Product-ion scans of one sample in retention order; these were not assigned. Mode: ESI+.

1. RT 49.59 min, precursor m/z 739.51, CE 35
mz = [597.52, 598.41, 599.12]
intensity = [2986, 10000, 124]

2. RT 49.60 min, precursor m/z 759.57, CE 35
mz = [333.30, 347.11, 416.21, 419.39, 478.32, 479.32, 496.27, 497.32, 502.30, 502.94, 503.61, 520.34, 521.51, 553.43, 575.52, 576.34, 579.42, 598.56, 618.63, 714.14]
intensity = [422, 289, 463, 201, 5171, 1709, 4224, 5127, 10000, 248, 670, 1735, 648, 2576, 2529, 302, 328, 344, 518, 275]

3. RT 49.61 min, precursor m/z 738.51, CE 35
mz = [597.42]
intensity = [10000]

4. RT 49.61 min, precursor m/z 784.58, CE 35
mz = [335.29, 342.39, 431.08, 463.48, 481.63, 492.21, 502.38, 504.06, 520.14, 522.37, 529.57, 535.24, 556.27, 572.22, 573.19, 599.60, 622.38, 643.30, 644.98, 655.55, 666.31, 724.08]
intensity = [1968, 1757, 4006, 2517, 1562, 1808, 2903, 2515, 1147, 3579, 899, 1621, 992, 1808, 767, 1603, 885, 10000, 527, 4077, 2487, 1581]

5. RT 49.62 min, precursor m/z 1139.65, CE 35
mz = [914.42, 1010.50, 1053.56, 1077.59, 1081.53, 1082.55, 1111.53, 1121.54]
intensity = [149, 383, 302, 106, 10000, 180, 282, 3809]

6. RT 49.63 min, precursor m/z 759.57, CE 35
mz = [469.20, 478.27, 479.38, 496.29, 502.47, 503.54, 520.52, 558.59, 575.33, 576.40, 596.27, 597.19, 630.61, 731.64, 738.37]
intensity = [640, 4875, 320, 8906, 10000, 983, 641, 2822, 1118, 2272, 380, 994, 1731, 4338, 384]

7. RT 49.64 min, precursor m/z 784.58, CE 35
mz = [223.87, 261.44, 287.35, 317.87, 319.42, 335.48, 387.36, 482.55, 497.39, 502.48, 504.36, 520.50, 522.17, 522.77, 533.62, 565.43, 571.76, 573.59, 575.66, 589.83, 601.31, 612.27, 623.56, 626.30, 643.50, 655.52, 671.18, 672.74, 686.52, 697.35, 723.41, 724.38, 734.41, 741.40, 755.56, 766.05]
intensity = [190, 865, 322, 1229, 383, 1087, 994, 529, 853, 2344, 5757, 2205, 1501, 322, 620, 1434, 1538, 472, 169, 1381, 1143, 403, 438, 637, 10000, 444, 1043, 1348, 555, 498, 1621, 1170, 558, 441, 682, 1801]

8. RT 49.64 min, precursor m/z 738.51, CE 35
mz = [597.36]
intensity = [10000]

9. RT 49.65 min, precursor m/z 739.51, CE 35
mz = [597.57, 598.43]
intensity = [2605, 10000]

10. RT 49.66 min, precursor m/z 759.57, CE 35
mz = [478.35, 479.30, 495.98, 496.78, 497.50, 502.30, 503.16, 520.30, 520.92, 561.70, 576.47, 593.23, 597.90, 689.89, 691.40, 713.90]
intensity = [2639, 1958, 6338, 4038, 717, 10000, 4414, 2131, 529, 1664, 1011, 461, 3022, 1205, 2003, 1075]

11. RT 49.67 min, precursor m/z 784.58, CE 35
mz = [293.98, 341.92, 353.52, 359.55, 387.62, 439.96, 448.46, 454.23, 459.29, 465.29, 488.56, 502.40, 504.27, 505.42, 519.28, 520.19, 522.32, 528.38, 540.31, 557.01, 565.41, 573.06, 578.75, 589.45, 591.42, 598.66, 600.31, 601.46, 615.71, 643.57, 681.40, 724.50, 728.18, 738.60, 766.17]
intensity = [760, 626, 1969, 670, 1371, 2311, 1593, 4744, 1819, 1687, 2013, 7842, 7476, 2612, 5088, 1841, 10000, 2087, 670, 984, 493, 3032, 1891, 790, 2256, 613, 1774, 2612, 1279, 9287, 1118, 3997, 1119, 1254, 1164]

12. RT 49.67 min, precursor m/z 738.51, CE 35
mz = [597.36]
intensity = [10000]

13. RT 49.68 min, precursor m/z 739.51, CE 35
mz = [597.49, 598.39]
intensity = [4404, 10000]

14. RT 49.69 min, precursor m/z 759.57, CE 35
mz = [291.21, 319.15, 420.58, 445.33, 478.29, 479.42, 496.29, 502.36, 503.39, 504.63, 520.24, 521.25, 575.53, 576.18, 590.53, 599.69, 630.51]
intensity = [330, 565, 507, 563, 3472, 3367, 6909, 10000, 2035, 570, 1862, 916, 2089, 665, 460, 186, 391]

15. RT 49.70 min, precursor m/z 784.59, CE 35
mz = [274.60, 290.85, 313.05, 331.18, 387.20, 423.35, 444.98, 453.20, 485.82, 502.26, 503.18, 504.27, 505.08, 505.70, 518.82, 520.16, 522.24, 529.95, 539.50, 556.10, 573.50, 580.15, 590.84, 591.58, 595.63, 597.63, 601.29, 622.69, 643.38, 654.11, 671.97, 722.98, 724.29, 725.59, 739.40, 758.43]
intensity = [360, 1184, 919, 685, 4041, 536, 613, 624, 1129, 4521, 793, 1914, 346, 1147, 665, 3433, 4470, 383, 906, 1548, 820, 562, 1063, 518, 673, 757, 3733, 602, 10000, 348, 875, 388, 743, 808, 589, 430]

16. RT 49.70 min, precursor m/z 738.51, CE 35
mz = [597.37]
intensity = [10000]

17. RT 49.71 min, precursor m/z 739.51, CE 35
mz = [597.58, 598.44]
intensity = [2067, 10000]

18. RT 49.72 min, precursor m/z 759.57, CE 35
mz = [251.31, 319.51, 321.21, 478.20, 479.39, 496.31, 496.97, 502.47, 503.49, 505.11, 520.30, 575.49, 576.63, 597.25, 622.47, 709.20, 723.33]
intensity = [1221, 433, 2693, 5303, 10000, 3269, 1943, 7681, 3389, 956, 3479, 3533, 698, 1075, 765, 722, 1688]

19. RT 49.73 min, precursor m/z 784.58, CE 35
mz = [252.94, 289.63, 322.86, 335.33, 387.20, 448.11, 453.23, 459.33, 462.67, 491.04, 497.08, 502.45, 503.49, 504.53, 520.26, 522.57, 531.34, 559.31, 566.21, 573.69, 574.35, 575.51, 601.45, 620.92, 642.52, 643.47, 671.11, 698.76, 722.16, 723.32, 724.25, 734.78, 740.65, 741.25, 763.59, 766.41]
intensity = [1302, 942, 797, 2073, 1092, 527, 568, 567, 507, 596, 812, 10000, 1151, 4985, 8242, 1498, 567, 1226, 1002, 3330, 976, 1497, 1484, 1342, 558, 8447, 2170, 5190, 773, 950, 1407, 737, 684, 567, 1405, 2290]

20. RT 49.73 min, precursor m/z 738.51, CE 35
mz = [597.35]
intensity = [10000]

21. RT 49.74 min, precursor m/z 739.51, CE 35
mz = [597.86, 598.48]
intensity = [3977, 10000]

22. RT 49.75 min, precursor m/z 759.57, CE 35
mz = [321.20, 478.35, 479.28, 481.35, 496.24, 497.43, 502.22, 503.01, 520.03, 521.53, 553.31, 575.43, 580.34, 649.78, 671.61, 703.16, 741.37]
intensity = [339, 4026, 5537, 385, 4722, 5469, 10000, 5576, 1613, 634, 3640, 2168, 657, 1193, 542, 453, 3040]

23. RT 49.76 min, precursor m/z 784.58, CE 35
mz = [261.27, 313.56, 344.86, 349.31, 364.75, 387.39, 431.14, 491.05, 492.21, 502.37, 504.32, 506.07, 519.90, 522.14, 531.39, 591.15, 601.22, 643.40, 648.92, 724.45, 752.24, 756.48, 766.43]
intensity = [418, 359, 235, 457, 1236, 336, 201, 654, 1156, 4697, 3303, 671, 605, 4500, 420, 314, 2343, 10000, 1560, 730, 1036, 284, 655]

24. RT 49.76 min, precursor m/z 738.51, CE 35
mz = [597.40]
intensity = [10000]

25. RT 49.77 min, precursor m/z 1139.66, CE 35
mz = [1010.63, 1053.55, 1081.60, 1082.65, 1111.57, 1121.61]
intensity = [474, 375, 10000, 155, 249, 3782]

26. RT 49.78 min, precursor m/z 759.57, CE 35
mz = [307.41, 419.33, 437.16, 443.33, 477.77, 478.45, 479.34, 496.44, 497.49, 502.32, 503.29, 520.38, 521.44, 565.69, 575.45, 576.58, 597.82, 630.05]
intensity = [1198, 1406, 714, 244, 2754, 4790, 3049, 10000, 3042, 9790, 4451, 4690, 200, 444, 1636, 800, 577, 3442]

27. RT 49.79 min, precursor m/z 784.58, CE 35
mz = [247.26, 313.47, 334.64, 335.39, 337.68, 349.55, 364.64, 373.99, 387.21, 428.31, 439.35, 474.33, 484.25, 489.31, 490.01, 491.45, 502.42, 503.25, 504.48, 505.33, 520.41, 522.42, 561.23, 573.29, 584.21, 601.46, 604.43, 625.30, 643.25, 671.23, 723.06, 724.13, 725.49, 737.76, 740.56, 766.33]
intensity = [578, 530, 481, 1226, 451, 460, 1157, 679, 2047, 541, 1786, 467, 1049, 430, 419, 709, 10000, 592, 5898, 975, 570, 1957, 615, 732, 687, 1562, 531, 438, 3220, 654, 486, 1558, 892, 822, 437, 432]

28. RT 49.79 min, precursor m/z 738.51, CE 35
mz = [597.37]
intensity = [10000]

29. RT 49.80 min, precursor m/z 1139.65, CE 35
mz = [914.50, 1010.53, 1053.67, 1081.57, 1111.55, 1121.60]
intensity = [169, 422, 313, 10000, 237, 3708]

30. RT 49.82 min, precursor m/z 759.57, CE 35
mz = [316.24, 323.22, 343.35, 384.48, 420.42, 421.95, 478.36, 479.52, 496.32, 497.00, 497.76, 502.32, 503.34, 517.46, 520.47, 521.21, 575.54, 576.69, 668.33, 684.24]
intensity = [854, 329, 692, 1707, 1055, 1125, 8188, 3672, 10000, 2673, 1945, 9429, 1864, 544, 2620, 876, 545, 415, 922, 561]

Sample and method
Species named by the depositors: Spinacia oleracea
Acquired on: LTQ-FT (Thermo Fisher Scientific)
This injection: cultivar: Kanaji; tissue: leaf; organism: Spinacia oleracea
Data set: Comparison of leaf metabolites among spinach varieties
